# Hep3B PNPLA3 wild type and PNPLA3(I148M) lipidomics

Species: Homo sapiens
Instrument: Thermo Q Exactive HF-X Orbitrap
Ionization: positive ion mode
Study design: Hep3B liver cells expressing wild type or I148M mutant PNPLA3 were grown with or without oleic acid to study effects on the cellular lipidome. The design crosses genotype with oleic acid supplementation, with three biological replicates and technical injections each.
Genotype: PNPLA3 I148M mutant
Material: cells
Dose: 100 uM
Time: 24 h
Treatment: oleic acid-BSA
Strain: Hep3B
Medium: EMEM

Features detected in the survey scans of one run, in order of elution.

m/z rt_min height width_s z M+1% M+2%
1481.1527 14.70 8.9e5 7 1 103 53
693.5429 14.72 3.1e6 7 1 52 12
712.5869 14.72 2.2e6 7 1 48 -
709.5173 14.72 1.6e6 8 1 50 -
717.5436 14.72 1.2e6 6 1 55 -
988.7299 14.73 6.2e5 7 1 69 -
1124.7672 14.73 5.7e5 6 1 66 -
839.6346 14.76 2.5e6 21 - - -
496.4207 14.76 1.2e6 307 - - -
758.2223 14.76 5.9e5 16 - - -
686.5729 14.79 4.4e6 6 1 42 -
234.0971 14.79 5.6e5 24 - - -
691.5271 14.81 2.6e6 6 1 59 -
707.4988 14.81 1.7e6 8 1 46 -
341.3048 14.81 6.4e5 7 - - -
729.6608 14.82 1.9e6 24 1 51 -
1027.9128 14.82 1.2e6 25 - - -
788.6607 14.82 1.2e6 9 - - -
795.1290 14.82 7.7e5 11 - - -
782.1826 14.82 7.4e5 12 - - -
480.5134 14.84 9.9e5 7 1 41 -
739.5724 14.84 5.1e5 28 - - -
723.6015 14.87 4.1e6 24 1 54 -
707.6054 14.87 2.0e6 24 1 43 -
1005.8560 14.87 1.4e6 23 1 75 -
783.5716 14.87 1.0e6 32 - - -
1175.8135 14.87 1.0e6 6 1 62 24
1028.9164 14.87 7.9e5 25 - - -
1156.7692 14.88 5.5e6 8 1 70 24
630.6179 14.88 2.6e6 6 1 49 11
1116.7767 14.88 2.1e6 6 1 69 31
227.0702 14.88 1.6e6 208 - - -
780.5901 14.88 1.2e6 7 1 51 -
777.6198 14.88 1.0e6 21 1 29 -
972.7353 14.88 6.5e5 7 - - -
671.5610 14.90 1.4e6 7 1 42 -
725.6870 14.90 7.3e5 24 1 49 -
648.6278 14.90 7.3e5 6 1 48 -
734.6054 14.90 5.7e5 27 - - -
693.5428 14.91 6.0e6 6 1 47 16
709.5172 14.91 2.1e6 7 1 54 18
725.6075 14.91 5.4e5 26 - - -
761.6504 14.93 2.7e6 17 1 44 -
831.6945 14.93 1.7e6 15 1 60 22
1390.1129 14.95 6.0e5 4 1 77 55
697.5765 14.96 4.8e6 7 1 58 -
745.6560 14.96 3.8e6 27 1 45 -
415.3204 14.96 1.7e6 7 1 25 -
679.5680 14.96 6.9e5 7 - - -
796.6659 14.96 5.3e5 8 - - -
741.6138 14.98 2.8e6 6 1 51 14
1416.1263 14.98 1.1e6 5 1 121 59
828.6917 14.98 6.4e5 6 - - -
822.6363 14.99 1.9e6 18 1 54 17
794.5679 14.99 7.3e5 8 1 52 -
1314.0795 15.01 9.2e5 5 1 85 45
271.1514 15.01 7.8e5 24 - - -
1337.8670 15.04 1.4e6 7 1 89 41
821.6511 15.04 1.3e6 11 - - -
1354.8939 15.04 7.1e5 6 1 77 46
765.6431 15.04 5.2e5 13 - - -
804.5902 15.05 6.8e6 7 1 49 22
591.4956 15.05 3.1e6 6 1 38 -
703.5392 15.05 5.4e5 46 - - -
1186.0179 15.07 3.5e6 5 1 82 33
1228.0078 15.07 9.5e5 6 1 107 56
607.4694 15.07 6.6e5 5 1 56 -
829.6816 15.07 5.7e5 11 - - -
586.5401 15.08 3.1e6 5 1 43 9
551.5033 15.08 1.6e6 6 1 46 -
1150.7833 15.08 1.3e6 5 1 60 -
1181.0621 15.08 1.2e6 5 1 79 44
1207.0780 15.10 6.8e6 5 1 91 35
1130.7529 15.10 2.9e6 8 1 75 30
1090.7609 15.10 1.9e6 6 1 56 -
1149.7972 15.10 6.5e5 5 - - -
685.4983 15.10 5.8e5 8 1 55 -
1125.7980 15.11 6.1e6 5 1 64 23
595.5293 15.11 2.5e6 7 1 47 -
604.6013 15.11 2.2e6 5 1 43 -
1160.8024 15.11 1.1e6 7 1 74 -
764.6398 15.11 1.1e6 12 - - -
679.4814 15.11 9.5e5 6 - - -
1254.0232 15.11 9.1e5 8 1 117 57
367.3205 15.11 9.1e5 8 - - -
246.2426 15.11 7.1e5 51 - - -
688.5869 15.13 4.2e6 6 1 49 20
663.4530 15.13 3.9e6 16 1 45 13
684.6114 15.13 1.6e6 58 - - -
676.5871 15.13 7.4e5 6 1 49 -
671.5605 15.13 5.9e5 5 - - -
1001.9048 15.13 5.5e5 22 - - -
680.4805 15.14 1.7e6 21 1 45 -
482.4050 15.14 1.5e6 293 - - -
600.4680 15.14 1.1e6 298 - - -
644.4945 15.14 1.1e6 242 - - -
723.5106 15.14 9.5e5 14 1 48 -
689.5213 15.14 7.7e5 12 - - -
986.8855 15.14 6.7e5 40 - - -
512.3003 15.14 5.3e5 15 - - -
247.2417 15.16 1.3e6 7 - - -
688.5206 15.16 9.7e5 106 - - -
644.3289 15.16 6.9e5 8 - - -
638.8639 15.16 6.0e5 5 - - -
965.9132 15.16 5.5e5 11 - - -
265.2523 15.17 2.4e6 8 1 21 -
633.8799 15.17 1.6e6 8 - - -
643.3141 15.17 1.5e6 7 - - -
756.5891 15.17 9.8e5 10 - - -
341.1234 15.17 8.8e5 7 - - -
337.4693 15.17 8.6e5 7 - - -
634.8731 15.17 7.5e5 6 - - -
615.4869 15.17 7.2e5 59 - - -
640.5460 15.17 5.4e5 6 - - -
705.4972 15.19 2.5e6 7 1 47 -
1280.0390 15.19 2.0e6 7 1 97 52
668.6170 15.19 1.2e6 59 - - -
704.5572 15.19 1.0e6 8 - - -
694.5970 15.19 1.0e6 8 1 58 -
214.4727 15.19 9.8e5 14 - - -
483.4084 15.19 5.9e5 46 - - -
1301.0195 15.19 5.8e5 8 1 82 -
703.6541 15.19 5.7e5 74 - - -
557.4452 15.19 5.3e5 35 - - -
711.5138 15.20 1.4e6 9 1 37 -
646.5487 15.22 3.2e6 5 1 31 -
1283.1120 15.22 2.3e6 5 1 94 48
287.2366 15.22 1.2e6 5 - - -
269.2261 15.22 7.8e5 5 - - -
274.2738 15.23 2.7e6 62 - - -
361.2733 15.23 2.4e6 5 1 23 -
972.7336 15.23 2.4e6 5 1 51 -
850.6312 15.23 1.2e6 8 1 62 -
627.5321 15.23 1.1e6 4 - - -
619.5657 15.23 6.7e5 12 1 55 -
730.5741 15.25 6.4e6 7 1 46 7
683.5008 15.25 5.7e6 5 1 42 16
1288.0644 15.25 4.3e6 5 1 87 39
552.5712 15.25 3.2e6 6 1 41 -
825.6877 15.25 1.3e6 20 1 79 29
876.8009 15.25 1.1e6 4 1 76 -
902.8163 15.25 9.4e5 4 1 88 -
311.2576 15.25 6.8e5 10 - - -
807.6088 15.25 6.3e5 7 - - -
890.6624 15.25 5.3e5 21 1 54 -
828.6473 15.26 2.5e6 23 1 55 17
846.6371 15.26 1.8e6 20 1 65 -
217.1046 15.26 6.0e5 29 - - -
463.4478 15.26 5.3e5 6 - - -
632.5974 15.28 8.3e5 6 1 52 -
892.6804 15.28 7.7e5 28 - - -
352.2456 15.28 7.3e5 27 - - -
688.5871 15.29 1.7e6 7 - - -
988.7294 15.29 6.6e5 6 1 59 -
693.5434 15.31 1.8e6 6 1 44 -
740.6184 15.31 9.1e5 7 1 62 20
709.5177 15.31 7.6e5 6 1 39 -
775.6601 15.32 1.1e6 21 - - -
760.6917 15.32 6.3e5 26 - - -
745.5762 15.32 5.6e5 7 - - -
749.6063 15.36 1.0e6 6 1 46 -
744.6483 15.36 7.6e5 7 - - -
664.5874 15.39 3.0e6 9 - - -
1006.8605 15.39 7.9e5 30 - - -
669.5428 15.40 3.7e6 9 1 48 11
685.5174 15.40 1.2e6 10 1 53 -
1134.7874 15.43 2.6e6 7 1 64 47
664.6354 15.43 1.1e6 8 - - -
946.7187 15.43 9.3e5 6 1 61 -
802.5724 15.43 6.2e5 6 1 45 -
1156.7700 15.43 5.7e5 6 1 68 50
1151.8146 15.43 5.2e5 6 1 83 80
803.6348 15.45 4.2e6 36 1 28 -
642.5793 15.45 3.9e6 6 1 47 11
620.5975 15.45 3.7e6 8 1 47 9
602.5870 15.45 3.3e6 7 1 50 17
810.5991 15.45 2.3e6 25 - - -
1325.8664 15.45 1.0e6 7 1 79 41
1342.8937 15.45 6.4e5 7 1 74 48
866.6627 15.46 2.7e6 34 1 52 18
729.6603 15.46 2.6e6 26 - - -
634.6131 15.46 1.9e6 7 1 42 -
656.5950 15.46 9.0e5 7 - - -
369.3514 15.46 6.9e5 15 - - -
747.6644 15.46 6.6e5 25 - - -
606.5817 15.48 5.2e5 7 1 34 -
578.5871 15.49 6.9e6 6 1 42 8
600.5693 15.49 1.7e6 6 1 41 -
622.6258 15.49 9.5e5 6 1 53 -
707.4912 15.49 7.1e5 25 - - -
745.6563 15.51 5.7e6 25 1 43 -
772.6199 15.51 2.4e6 26 - - -
707.6060 15.51 1.9e6 25 - - -
1027.9126 15.51 1.2e6 25 - - -
1005.8567 15.51 1.2e6 27 - - -
759.6734 15.51 9.9e5 22 - - -
576.5714 15.53 3.5e6 6 1 39 -
594.5820 15.53 3.5e6 6 1 46 9
616.5641 15.53 3.0e6 6 1 44 10
724.6050 15.53 2.3e6 26 - - -
